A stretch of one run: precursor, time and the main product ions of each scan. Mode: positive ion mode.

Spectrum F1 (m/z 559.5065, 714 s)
peak_mz;Intensity
434.9006;47
374.6741;31
294.9507;29
280.9904;33
226.9508;100
218.9194;60
200.9509;29
158.9660;57
154.0839;30
135.0011;28

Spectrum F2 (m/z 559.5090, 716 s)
peak_mz;Intensity
559.5153;100
557.3658;7
423.0337;8
362.9257;7
226.9465;21
218.9177;10
217.9251;7
216.9206;10
200.9489;7
158.9638;10

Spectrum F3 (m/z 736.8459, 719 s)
peak_mz;Intensity
634.8759;29
566.9066;14
498.8987;22
430.9135;53
404.9118;14
362.9271;21
294.9435;20
226.9502;100
174.9331;14
158.9614;18

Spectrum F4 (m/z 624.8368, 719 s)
peak_mz;Intensity
404.9198;19
336.9257;23
314.9561;23
294.9325;18
268.9561;21
227.9659;30
226.9532;100
218.9232;32
216.9209;45
200.9547;28

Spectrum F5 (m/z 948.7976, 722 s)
peak_mz;Intensity
744.8455;23
678.8740;27
676.8644;28
608.8765;27
605.9009;25
498.9009;27
430.9086;21
362.9268;23
226.9505;100
158.9613;24

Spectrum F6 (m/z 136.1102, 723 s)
peak_mz;Intensity
136.1123;54
134.0956;18
122.0931;6
121.0884;100
120.0796;75
119.0756;6
108.0762;6
107.0715;7
106.0660;31
104.0480;7

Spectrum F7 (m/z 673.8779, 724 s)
peak_mz;Intensity
401.9299;15
336.9275;36
332.1871;18
309.9739;16
266.9629;15
265.9612;100
226.9501;78
200.9512;90
197.9754;22
158.9650;23

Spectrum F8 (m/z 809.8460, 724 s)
peak_mz;Intensity
404.9106;24
362.9215;46
336.9298;30
270.9959;25
265.9631;29
226.9484;100
200.9486;29
158.9614;29
151.1322;31
150.1266;80

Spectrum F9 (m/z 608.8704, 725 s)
peak_mz;Intensity
362.9254;21
336.9246;23
270.9736;16
265.9622;24
226.9501;48
200.9513;100
197.9739;11
158.9630;31
135.0017;23
129.9867;23

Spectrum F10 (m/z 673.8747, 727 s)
peak_mz;Intensity
671.6058;16
337.9263;16
336.9177;29
328.8948;16
268.9337;19
265.9624;52
226.9522;100
200.9531;61
158.9628;22
129.9871;17

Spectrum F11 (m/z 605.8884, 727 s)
peak_mz;Intensity
351.1711;21
336.9243;24
331.2522;16
265.9628;59
226.9523;67
216.9216;16
200.9524;100
197.9713;28
158.9673;18
129.9881;22

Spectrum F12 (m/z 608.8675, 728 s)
peak_mz;Intensity
378.9042;19
336.9336;44
243.9400;25
233.9355;20
226.9510;54
200.9521;100
197.9909;16
158.9668;27
150.9944;16
147.0925;18

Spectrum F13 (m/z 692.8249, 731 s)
peak_mz;Intensity
434.8914;17
430.9135;22
362.9229;38
354.8927;25
336.9283;17
270.9764;20
227.9575;17
226.9503;100
216.9223;21
158.9648;30

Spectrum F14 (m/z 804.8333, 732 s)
peak_mz;Intensity
770.8427;13
702.8590;14
430.9662;17
430.9171;20
395.9027;14
362.9228;28
227.9569;14
226.9516;100
214.9678;12
158.9656;14

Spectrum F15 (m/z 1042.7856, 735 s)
peak_mz;Intensity
838.8497;25
771.8651;22
770.8563;27
702.8713;36
634.8721;56
566.8909;50
498.9048;29
430.9135;77
362.9278;46
226.9497;100

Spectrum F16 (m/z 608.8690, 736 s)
peak_mz;Intensity
446.8977;18
336.9301;34
294.9438;18
270.9734;25
266.9574;16
265.9641;22
226.9547;20
200.9522;100
162.9378;14
158.9609;27

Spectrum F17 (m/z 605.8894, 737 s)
peak_mz;Intensity
603.4168;21
434.8965;22
382.1069;13
265.9636;77
226.9512;60
216.9247;14
200.9525;100
197.9745;18
158.9657;30
129.9865;19

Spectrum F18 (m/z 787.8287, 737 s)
peak_mz;Intensity
514.8955;26
446.9048;26
430.9093;44
391.1422;27
379.9147;30
362.9294;61
294.9350;27
242.9243;31
226.9508;100
129.9892;30

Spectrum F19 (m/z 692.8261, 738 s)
peak_mz;Intensity
646.7744;16
362.9251;25
353.9625;17
352.8938;29
336.9248;16
226.9527;100
216.9249;45
176.9363;17
158.9628;46
134.9988;18

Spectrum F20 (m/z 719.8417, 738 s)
peak_mz;Intensity
578.3602;20
522.5941;18
516.0408;18
472.9087;21
379.9115;30
362.9265;18
310.9268;32
243.9439;29
226.9515;100
129.9892;18

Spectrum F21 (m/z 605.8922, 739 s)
peak_mz;Intensity
303.2527;19
270.9868;19
265.9615;100
249.1609;20
226.9963;19
226.9494;51
200.9527;90
197.9752;29
158.9644;29
129.9871;31

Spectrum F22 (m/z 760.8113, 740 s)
peak_mz;Intensity
540.8995;28
430.9128;26
404.9188;33
362.9210;29
336.9271;19
226.9511;100
216.9260;24
200.9530;19
158.9642;47
135.0060;18

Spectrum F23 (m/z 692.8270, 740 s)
peak_mz;Intensity
472.9099;21
430.9159;19
417.8971;20
354.8973;21
352.8958;20
294.9359;23
232.8960;18
226.9512;100
216.9249;18
158.9637;35

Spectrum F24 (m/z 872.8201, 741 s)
peak_mz;Intensity
871.1847;15
702.8671;17
634.8768;14
498.9071;17
469.9306;13
362.9266;39
294.9345;46
227.9542;13
226.9519;100
158.9675;22

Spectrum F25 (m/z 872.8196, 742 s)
peak_mz;Intensity
838.8451;21
634.8795;22
566.8905;21
498.9042;57
430.9193;57
297.2345;21
294.9407;34
226.9521;100
158.9622;49
140.9523;21

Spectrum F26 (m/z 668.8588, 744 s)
peak_mz;Intensity
634.8810;23
498.8986;27
465.2256;16
430.9104;68
396.8608;17
362.9299;58
294.9316;22
226.9494;100
226.9112;14
158.9645;30

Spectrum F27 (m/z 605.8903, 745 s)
peak_mz;Intensity
336.9215;52
268.9619;13
265.9599;51
230.0721;16
226.9506;75
200.9508;100
197.9750;36
174.9431;23
158.9670;24
129.9879;31

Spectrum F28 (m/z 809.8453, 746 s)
peak_mz;Intensity
472.9016;57
469.9254;30
404.9092;34
362.9246;60
336.9276;41
265.9640;34
242.9326;32
226.9519;100
151.1327;28
150.1280;95

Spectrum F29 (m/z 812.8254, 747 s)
peak_mz;Intensity
608.8779;45
537.9190;33
472.9028;28
430.9075;22
404.9160;36
338.9715;20
242.9202;27
226.9473;40
158.9653;37
150.1276;100

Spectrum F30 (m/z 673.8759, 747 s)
peak_mz;Intensity
362.9398;26
336.9265;33
294.9421;21
266.9565;28
265.9615;89
226.9502;100
200.9516;68
158.9610;33
136.1085;33
135.0009;21

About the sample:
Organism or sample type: Acropora yongei
Instrument: maXis
Material: coral tissue extract
Method: C18 UPLC, positive ESI, maXis Q-TOF
Extract: 70% methanol
Dataset: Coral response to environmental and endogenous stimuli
